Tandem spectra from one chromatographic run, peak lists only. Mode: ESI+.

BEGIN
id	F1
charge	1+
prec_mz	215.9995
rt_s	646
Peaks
87.9772; 100 | 133.9288; 2 | 151.9398; 6 | 173.9889; 62 | 175.0979; 4
END

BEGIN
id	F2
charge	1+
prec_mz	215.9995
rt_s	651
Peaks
87.9772; 100 | 134.0715; 3 | 151.9396; 5 | 173.9889; 54 | 175.0972; 3
END

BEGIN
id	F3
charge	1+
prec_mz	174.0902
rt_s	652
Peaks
92.0370; 25 | 93.0447; 2 | 96.0319; 3 | 100.1120; 1 | 101.1154; 2 |
106.0527; 5 | 107.0478; 2 | 108.0557; 2 | 109.0636; 1 | 110.0478; 2 |
111.0554; 10 | 121.0637; 1 | 129.1471; 1 | 132.0556; 6 | 133.0636; 50 |
134.0718; 2 | 136.0506; 3 | 147.0791; 5 | 159.0668; 1 | 165.0536; 1 |
174.0903; 100
END

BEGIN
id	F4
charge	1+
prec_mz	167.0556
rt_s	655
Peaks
83.0608; 2 | 85.0763; 2 | 97.0763; 2 | 109.0763; 7 | 111.0918; 2 |
112.0871; 2 | 124.0872; 7 | 125.0824; 100 | 126.0664; 4 | 126.1027; 4 |
149.0456; 2 | 150.0663; 4 | 150.1030; 7 | 167.0561; 8
END

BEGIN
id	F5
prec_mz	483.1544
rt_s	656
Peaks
91.0576; 26 | 167.0559; 22 | 168.0570; 12 | 169.0518; 14 | 223.0641; 46 |
224.0649; 58 | 225.0428; 24 | 225.0621; 50 | 226.0434; 31 | 226.0629; 35 |
227.0409; 38 | 228.0424; 18 | 284.0509; 8 | 287.0074; 12 | 298.0859; 10 |
299.0634; 21 | 300.0597; 48 | 301.0595; 78 | 302.0604; 100 | 357.0686; 13 |
358.0687; 41 | 374.1025; 8
END

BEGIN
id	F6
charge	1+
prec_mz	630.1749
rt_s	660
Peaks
91.0575; 39 | 114.0735; 3 | 167.0563; 5 | 223.0642; 53 | 223.0862; 3 |
225.0435; 40 | 227.0228; 6 | 266.9983; 3 | 268.9782; 7 | 281.0509; 10 |
283.0298; 5 | 285.0101; 32 | 297.0839; 11 | 299.0621; 100 | 303.0219; 7 |
322.0787; 3 | 355.0707; 88 | 359.0295; 18 | 371.1033; 9 | 373.0817; 14 |
429.0898; 18 | 449.7448; 2
END

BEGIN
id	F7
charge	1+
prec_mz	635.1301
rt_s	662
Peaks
154.1230; 13 | 171.1497; 4 | 172.1336; 14 | 272.1497; 3 | 368.8315; 3 |
421.0772; 4 | 635.1307; 100
END

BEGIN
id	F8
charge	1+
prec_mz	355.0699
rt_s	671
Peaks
91.0575; 100 | 93.0369; 4 | 114.0735; 8 | 266.9990; 3 | 268.9788; 19 |
285.0101; 69 | 303.0206; 22 | 355.0705; 55
END

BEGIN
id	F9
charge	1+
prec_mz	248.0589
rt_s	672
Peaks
95.0605; 3 | 120.0559; 3 | 137.0824; 30 | 161.0824; 56 | 165.0777; 6 |
179.0929; 44 | 202.1089; 3 | 207.0881; 6 | 220.1198; 18 | 225.0433; 100 |
227.0228; 20
END

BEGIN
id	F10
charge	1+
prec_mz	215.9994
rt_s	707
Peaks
87.9771; 100 | 97.0763; 3 | 107.0605; 4 | 122.0715; 2 | 134.0716; 18 |
135.0791; 2 | 148.0869; 4 | 163.0974; 2 | 173.9889; 58 | 174.0889; 4 |
174.1033; 3 | 175.0979; 22 | 176.1056; 6 | 189.1118; 3
END

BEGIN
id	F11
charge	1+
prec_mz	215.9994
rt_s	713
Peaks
87.9771; 100 | 107.0604; 3 | 134.0714; 13 | 148.0871; 3 | 163.0981; 2 |
173.9888; 58 | 175.0973; 14 | 176.1056; 4
END

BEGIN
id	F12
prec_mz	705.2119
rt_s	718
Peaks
91.0574; 100 | 167.0556; 25 | 223.0638; 26 | 224.0642; 14 | 225.0423; 17 |
225.0601; 14 | 285.0091; 29 | 286.0094; 26 | 287.0077; 22 | 299.0612; 32 |
300.0619; 32 | 301.0601; 28 | 302.0599; 13 | 355.0700; 18 | 356.0710; 44 |
357.0684; 50 | 358.0691; 32 | 359.0284; 22 | 360.0289; 27 | 361.0263; 34 |
362.0275; 23 | 432.0893; 13
END

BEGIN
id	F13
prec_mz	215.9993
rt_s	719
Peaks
87.9771; 100 | 97.0759; 3 | 107.0604; 5 | 134.0714; 13 | 136.0868; 2 |
148.0870; 3 | 173.0823; 2 | 173.9887; 60 | 174.0895; 2 | 175.0978; 14 |
176.1054; 3 | 189.1115; 3 | 199.0986; 2
END

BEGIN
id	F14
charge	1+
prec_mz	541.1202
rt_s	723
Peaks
91.0574; 4 | 149.0457; 1 | 151.0414; 2 | 158.9297; 1 | 161.1339; 1 |
167.0554; 4 | 168.0552; 3 | 169.0528; 4 | 241.0927; 1 | 242.0947; 1 |
269.2679; 1 | 284.2936; 1 | 299.0625; 3 | 300.0629; 3 | 301.0595; 11 |
302.0599; 13 | 303.0579; 6 | 304.0591; 5 | 347.9740; 1 | 420.0339; 2 |
541.1210; 100
END

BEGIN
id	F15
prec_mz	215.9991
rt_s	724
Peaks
87.9771; 100 | 107.0605; 2 | 134.0714; 9 | 173.9887; 59 | 175.0973; 12 |
176.1055; 3
END

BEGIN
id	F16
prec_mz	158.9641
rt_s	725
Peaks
77.0136; 12 | 90.9767; 100 | 91.0292; 3 | 100.0756; 3 | 103.0944; 2 |
105.0450; 2 | 109.0397; 7 | 118.0400; 16 | 132.0558; 9 | 136.0506; 24
END

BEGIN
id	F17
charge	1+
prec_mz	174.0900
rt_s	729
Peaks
92.0370; 31 | 93.0450; 1 | 94.0526; 2 | 96.0319; 2 | 106.0526; 5 |
107.0478; 2 | 110.0475; 2 | 111.0554; 7 | 132.0557; 5 | 133.0636; 50 |
134.0712; 2 | 147.0790; 5 | 159.0662; 1 | 165.0535; 1 | 174.0902; 100
END

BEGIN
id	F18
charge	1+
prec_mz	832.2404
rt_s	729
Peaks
91.0574; 89 | 114.0733; 8 | 149.0452; 16 | 167.0552; 40 | 221.0840; 12 |
225.0429; 28 | 227.0208; 5 | 239.0949; 68 | 268.9798; 11 | 281.0534; 10 |
283.0302; 6 | 285.0097; 45 | 299.0619; 100 | 303.0211; 7 | 342.9969; 5 |
344.9763; 16 | 355.0705; 93 | 359.0280; 28 | 373.0803; 17 | 415.0372; 15 |
418.9960; 11 | 429.0895; 8
END

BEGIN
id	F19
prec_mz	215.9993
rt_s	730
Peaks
87.9771; 100 | 97.0761; 2 | 134.0715; 9 | 173.9888; 60 | 175.0976; 12 |
176.1056; 4 | 189.1128; 2
END

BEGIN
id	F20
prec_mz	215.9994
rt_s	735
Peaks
87.9771; 100 | 107.0604; 3 | 134.0716; 9 | 173.9888; 62 | 174.0894; 2 |
175.0973; 11 | 176.1051; 2
END

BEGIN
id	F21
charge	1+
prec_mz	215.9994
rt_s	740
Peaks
87.9771; 100 | 134.0713; 9 | 173.9888; 58 | 174.0895; 3 | 175.0980; 11 |
176.1061; 3 | 189.1120; 3
END

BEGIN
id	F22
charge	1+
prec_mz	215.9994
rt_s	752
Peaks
87.9771; 100 | 93.0447; 3 | 97.0759; 3 | 120.0556; 2 | 122.0717; 3 |
134.0717; 9 | 163.0976; 2 | 173.9889; 60 | 175.0980; 15 | 176.1055; 2 |
189.1124; 3
END

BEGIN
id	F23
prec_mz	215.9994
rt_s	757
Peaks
87.9771; 100 | 97.0762; 3 | 107.0605; 3 | 134.0715; 8 | 148.0871; 3 |
173.9888; 63 | 174.0889; 2 | 175.0970; 12 | 176.1054; 2
END

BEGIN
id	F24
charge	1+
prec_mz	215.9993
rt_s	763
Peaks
87.9771; 100 | 93.0450; 2 | 97.0762; 3 | 107.0603; 2 | 134.0714; 11 |
148.0870; 3 | 163.0981; 2 | 173.9888; 61 | 174.0883; 2 | 175.0974; 12 |
176.1057; 3
END

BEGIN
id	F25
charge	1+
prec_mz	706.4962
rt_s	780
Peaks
91.8653; 2 | 91.8700; 2 | 327.0785; 13 | 383.1410; 31 | 439.2038; 59 |
495.2670; 100 | 551.3285; 48 | 607.3915; 51 | 663.4543; 30
END

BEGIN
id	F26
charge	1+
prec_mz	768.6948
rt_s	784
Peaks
264.9860; 2 | 369.7088; 2 | 373.0900; 3 | 431.3610; 18 | 504.9286; 3 |
569.5031; 12 | 741.2717; 2 | 768.6958; 100
END

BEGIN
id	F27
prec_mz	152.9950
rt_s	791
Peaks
79.9967; 7 | 88.0043; 17 | 88.9525; 17 | 89.0020; 100 | 97.0096; 9 |
98.0074; 55 | 98.0176; 13 | 100.0143; 34 | 101.0113; 13 | 106.9631; 4 |
109.0196; 6 | 111.0204; 5 | 111.9684; 66 | 112.0180; 40 | 115.9641; 6 |
117.9595; 28 | 118.9673; 5 | 127.9895; 4 | 129.9790; 31 | 130.0171; 4 |
135.9702; 17 | 140.9756; 12
END

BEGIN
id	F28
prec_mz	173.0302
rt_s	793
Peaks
90.9033; 6 | 97.0078; 3 | 99.0034; 13 | 122.0194; 66 | 131.9298; 4 |
132.0037; 14 | 145.0354; 3 | 148.9773; 2 | 149.9406; 15 | 149.9808; 3 |
150.0143; 100 | 173.0303; 5
END

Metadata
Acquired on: Q Exactive
This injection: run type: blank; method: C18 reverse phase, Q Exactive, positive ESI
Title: Lab ETNP 2017 and 2018
Tags: DOM, marine metabolomes
